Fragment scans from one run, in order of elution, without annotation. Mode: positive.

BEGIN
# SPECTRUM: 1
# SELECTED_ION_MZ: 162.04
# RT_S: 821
#Ion m/z,RA
57.9321,1069
70.0673,2741
73.0279,9999
88.0777,878
98.9615,1396
99.9699,1638
116.0715,8319
131.0883,1072
132.0857,1076
134.0658,2710
145.0842,564
146.0985,1131
147.1017,2839
147.1077,1703
END

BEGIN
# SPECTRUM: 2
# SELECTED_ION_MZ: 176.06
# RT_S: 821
#Ion m/z,RA
116.0597,9999
END

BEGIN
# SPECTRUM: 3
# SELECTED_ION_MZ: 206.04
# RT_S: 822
#Ion m/z,RA
123.0827,9999
124.0847,4462
150.1035,1227
END

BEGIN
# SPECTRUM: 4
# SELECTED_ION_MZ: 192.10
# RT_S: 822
#Ion m/z,RA
76.9295,9192
91.0503,9999
END

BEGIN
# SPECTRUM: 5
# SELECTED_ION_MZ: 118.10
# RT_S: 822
#Ion m/z,RA
57.9235,699
57.9380,233
58.0648,9999
59.0702,659
59.0751,1435
59.9303,782
61.9275,615
72.9391,1046
76.9334,2719
89.9361,436
END

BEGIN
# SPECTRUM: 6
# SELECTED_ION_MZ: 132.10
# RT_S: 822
#Ion m/z,RA
61.9266,746
62.9276,9999
90.9045,1205
103.9552,3752
END

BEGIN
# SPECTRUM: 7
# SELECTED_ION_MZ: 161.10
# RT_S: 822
#Ion m/z,RA
65.0361,2534
77.0401,3679
91.0578,9999
105.0696,7519
133.0601,3625
133.0669,1209
133.0943,1209
146.0861,5068
161.1027,3989
END

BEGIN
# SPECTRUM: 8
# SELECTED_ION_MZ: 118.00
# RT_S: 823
#Ion m/z,RA
55.9320,255
55.9373,382
58.0650,9999
59.0725,2789
59.9297,2473
61.9291,1574
72.0833,578
72.9341,509
76.9340,1741
89.9375,485
END

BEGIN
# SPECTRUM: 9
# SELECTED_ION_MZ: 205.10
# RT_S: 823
#Ion m/z,RA
57.0702,373
67.0567,270
93.0720,794
111.0801,173
123.0792,9999
135.0810,383
135.1188,957
147.1171,799
149.0241,2009
159.1171,208
187.1481,901
END

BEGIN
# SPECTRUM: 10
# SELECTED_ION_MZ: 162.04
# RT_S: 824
#Ion m/z,RA
70.0615,2071
73.0279,9999
85.9407,1311
116.0684,1904
116.0840,762
120.0889,1549
144.0684,848
147.0991,1286
END

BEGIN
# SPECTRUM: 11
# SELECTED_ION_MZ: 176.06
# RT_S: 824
#Ion m/z,RA
160.1130,9999
END

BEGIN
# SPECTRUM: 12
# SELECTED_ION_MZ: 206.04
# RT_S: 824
#Ion m/z,RA
72.9553,1395
123.0850,3623
124.0841,9276
150.0196,9999
END

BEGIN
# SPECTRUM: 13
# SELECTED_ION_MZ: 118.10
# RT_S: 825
#Ion m/z,RA
55.9351,399
58.0656,9999
59.0725,2824
59.9289,4714
61.9264,349
72.9370,607
76.9348,2290
END

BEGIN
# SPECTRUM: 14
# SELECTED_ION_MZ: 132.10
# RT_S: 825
#Ion m/z,RA
62.9291,9999
103.9581,6078
END

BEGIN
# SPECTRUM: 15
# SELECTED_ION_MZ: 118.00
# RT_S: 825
#Ion m/z,RA
57.9348,292
58.0644,9999
59.0726,2376
59.0807,369
59.9320,305
61.9266,453
72.9336,492
76.9308,1794
76.9360,337
END

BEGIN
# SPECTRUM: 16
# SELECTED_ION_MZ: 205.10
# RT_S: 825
#Ion m/z,RA
77.0383,929
93.0685,557
108.0541,600
117.0672,1041
121.1037,847
122.9676,427
123.0795,9999
135.0834,224
135.1138,895
145.1054,464
END

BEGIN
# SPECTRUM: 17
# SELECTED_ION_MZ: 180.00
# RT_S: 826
#Ion m/z,RA
91.0536,9999
END

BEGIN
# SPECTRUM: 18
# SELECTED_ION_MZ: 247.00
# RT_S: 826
#Ion m/z,RA
124.0917,2943
165.0897,4524
229.1459,9999
END

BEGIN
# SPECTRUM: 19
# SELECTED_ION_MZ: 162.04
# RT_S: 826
#Ion m/z,RA
58.9418,976
70.0667,1420
73.0280,9999
115.9640,1826
116.0711,3881
145.0954,1021
146.0939,2049
END

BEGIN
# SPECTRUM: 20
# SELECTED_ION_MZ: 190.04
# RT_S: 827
#Ion m/z,RA
91.0493,9999
160.1114,8842
END

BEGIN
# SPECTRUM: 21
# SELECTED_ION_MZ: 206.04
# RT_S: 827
#Ion m/z,RA
88.0222,2406
123.0817,2917
124.0835,9999
146.1028,1550
END

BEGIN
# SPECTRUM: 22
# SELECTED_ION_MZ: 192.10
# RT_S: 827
#Ion m/z,RA
59.9281,2939
77.0367,9999
END

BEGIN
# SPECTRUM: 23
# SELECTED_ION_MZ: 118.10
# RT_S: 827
#Ion m/z,RA
58.0653,9999
59.0724,3093
59.9307,1791
61.9270,664
72.9391,1440
76.9302,634
76.9354,211
END

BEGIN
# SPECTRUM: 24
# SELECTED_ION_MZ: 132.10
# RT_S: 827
#Ion m/z,RA
61.9300,1955
62.9295,9999
102.9567,1081
103.9553,3313
END

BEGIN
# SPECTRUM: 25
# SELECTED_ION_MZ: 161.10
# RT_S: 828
#Ion m/z,RA
55.0514,1257
77.0453,4462
105.0737,3562
115.0525,9999
117.0587,917
117.0740,917
131.0560,1941
133.1003,5869
146.0721,3073
146.0818,3073
161.0979,5380
END

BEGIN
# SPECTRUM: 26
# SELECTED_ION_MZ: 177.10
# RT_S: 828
#Ion m/z,RA
117.0702,1210
119.0849,610
121.1074,1230
135.9232,652
149.0220,9999
END

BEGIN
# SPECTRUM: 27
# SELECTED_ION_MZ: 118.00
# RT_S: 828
#Ion m/z,RA
57.9338,593
58.0645,9999
59.0736,2897
59.9320,1825
72.9365,341
76.9333,2435
END

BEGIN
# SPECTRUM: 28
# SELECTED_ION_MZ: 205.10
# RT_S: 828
#Ion m/z,RA
67.0533,657
77.0373,352
91.0494,2107
123.0796,9999
124.9881,673
129.0663,456
187.1443,549
END

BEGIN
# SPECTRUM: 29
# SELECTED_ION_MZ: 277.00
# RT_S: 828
#Ion m/z,RA
71.0864,6370
89.0599,8022
119.0803,2062
121.1121,4158
175.1130,9999
261.0864,9160
END

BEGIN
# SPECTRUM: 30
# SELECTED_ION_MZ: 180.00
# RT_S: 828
#Ion m/z,RA
73.0260,9999
END

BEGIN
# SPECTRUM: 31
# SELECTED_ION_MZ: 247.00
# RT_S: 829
#Ion m/z,RA
124.9968,3282
145.0988,1769
187.1462,4017
229.1397,9999
END

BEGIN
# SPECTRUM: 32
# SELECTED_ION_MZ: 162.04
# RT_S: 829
#Ion m/z,RA
73.0285,9999
116.0692,4558
119.0848,350
146.0892,1163
END

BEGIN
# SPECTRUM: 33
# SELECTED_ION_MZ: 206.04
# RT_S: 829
#Ion m/z,RA
73.0247,2184
124.0856,8539
124.9763,9999
160.0980,1617
END

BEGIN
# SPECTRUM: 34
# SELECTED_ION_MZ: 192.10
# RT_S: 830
#Ion m/z,RA
192.0988,9999
END

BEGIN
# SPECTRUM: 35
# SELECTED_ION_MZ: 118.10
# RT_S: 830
#Ion m/z,RA
58.0647,9999
59.0747,2252
59.9300,1006
61.9277,1223
76.9354,670
END

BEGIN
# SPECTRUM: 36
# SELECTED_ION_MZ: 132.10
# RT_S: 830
#Ion m/z,RA
61.9250,489
62.9287,9999
103.9510,1266
END

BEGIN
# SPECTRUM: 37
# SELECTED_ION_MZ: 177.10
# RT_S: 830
#Ion m/z,RA
65.0398,1638
91.0554,1291
121.0266,1489
149.0239,9999
159.1163,3415
END

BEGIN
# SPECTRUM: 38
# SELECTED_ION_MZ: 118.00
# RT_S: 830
#Ion m/z,RA
57.8929,318
58.0651,9999
59.0743,2433
59.9300,1553
61.9272,1685
71.9318,177
72.9349,535
76.9310,275
76.9363,550
91.0486,399
98.9601,208
END

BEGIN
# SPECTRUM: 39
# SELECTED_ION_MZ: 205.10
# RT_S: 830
#Ion m/z,RA
67.0577,374
95.0832,594
121.1027,335
123.0798,9999
133.1013,527
149.0203,743
187.1452,208
END

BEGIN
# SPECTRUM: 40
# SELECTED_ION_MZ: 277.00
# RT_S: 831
#Ion m/z,RA
67.0498,1150
115.0567,1507
133.1005,6883
184.0757,9999
END

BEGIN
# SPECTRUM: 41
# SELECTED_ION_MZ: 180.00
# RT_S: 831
#Ion m/z,RA
81.0700,9999
END

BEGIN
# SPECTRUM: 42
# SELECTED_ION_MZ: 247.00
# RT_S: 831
#Ion m/z,RA
91.0527,4202
115.0530,2361
171.1043,2880
229.1381,9999
229.1557,3333
END

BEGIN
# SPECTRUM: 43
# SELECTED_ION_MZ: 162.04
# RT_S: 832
#Ion m/z,RA
57.9334,470
70.0654,1551
73.0280,9999
116.0739,3774
END

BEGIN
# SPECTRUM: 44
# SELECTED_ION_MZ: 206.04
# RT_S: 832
#Ion m/z,RA
73.0301,3835
124.0831,9999
END

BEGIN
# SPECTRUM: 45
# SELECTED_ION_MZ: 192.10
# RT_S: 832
#Ion m/z,RA
166.0788,1558
190.0733,9999
END

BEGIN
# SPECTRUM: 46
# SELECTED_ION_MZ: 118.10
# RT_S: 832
#Ion m/z,RA
57.0576,573
58.0650,9999
59.0724,3054
59.9296,1567
72.0796,430
100.9563,1017
END

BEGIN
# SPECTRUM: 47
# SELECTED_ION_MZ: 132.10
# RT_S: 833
#Ion m/z,RA
62.9284,9999
103.9548,7494
END

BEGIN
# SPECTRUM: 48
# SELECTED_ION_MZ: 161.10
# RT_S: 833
#Ion m/z,RA
77.0378,5517
91.0553,9999
END

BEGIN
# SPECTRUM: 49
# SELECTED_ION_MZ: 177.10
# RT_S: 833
#Ion m/z,RA
65.0366,3774
149.0230,9999
END

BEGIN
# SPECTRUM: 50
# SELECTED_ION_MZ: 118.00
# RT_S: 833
#Ion m/z,RA
57.8886,987
58.0646,9999
59.0723,1260
59.9277,753
76.9310,854
END

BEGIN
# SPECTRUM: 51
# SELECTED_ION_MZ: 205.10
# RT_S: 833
#Ion m/z,RA
105.0663,2407
123.0788,9999
END

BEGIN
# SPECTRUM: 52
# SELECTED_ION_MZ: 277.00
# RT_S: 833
#Ion m/z,RA
79.0580,9999
END

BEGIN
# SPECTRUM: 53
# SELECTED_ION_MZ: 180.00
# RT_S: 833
#Ion m/z,RA
79.0523,9999
END

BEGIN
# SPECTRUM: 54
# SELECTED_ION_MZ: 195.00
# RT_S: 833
#Ion m/z,RA
65.0382,2527
77.0377,7192
95.0497,8427
121.0271,9999
135.0810,2602
139.0354,1056
149.0547,2186
165.0789,2301
167.0694,4978
167.0844,1736
END

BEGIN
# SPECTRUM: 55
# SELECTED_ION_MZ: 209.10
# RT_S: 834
#Ion m/z,RA
91.0553,9999
END

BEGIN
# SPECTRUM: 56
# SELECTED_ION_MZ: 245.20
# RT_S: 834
#Ion m/z,RA
86.0952,9999
END

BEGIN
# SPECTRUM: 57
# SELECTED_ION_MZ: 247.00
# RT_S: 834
#Ion m/z,RA
91.0506,9999
END

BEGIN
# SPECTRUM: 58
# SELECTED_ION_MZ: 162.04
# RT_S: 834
#Ion m/z,RA
73.0300,9999
116.0674,4392
131.0673,1867
END

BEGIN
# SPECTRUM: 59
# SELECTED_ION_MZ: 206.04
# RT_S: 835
#Ion m/z,RA
124.0777,9999
END

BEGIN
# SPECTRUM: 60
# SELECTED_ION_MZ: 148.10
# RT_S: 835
#Ion m/z,RA
61.9250,9999
END

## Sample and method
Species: Mus musculus
Mass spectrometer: ABI Sciex 5600 TripleTOF
Run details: treatment: none (chow diet); material: serum; genotype: Ahr heterozygous (Ahr+/-); chromatography: Reversed phase; ACQUITY UPLC BEH C18 (100 x 2.1mm,1.7um)
Dataset: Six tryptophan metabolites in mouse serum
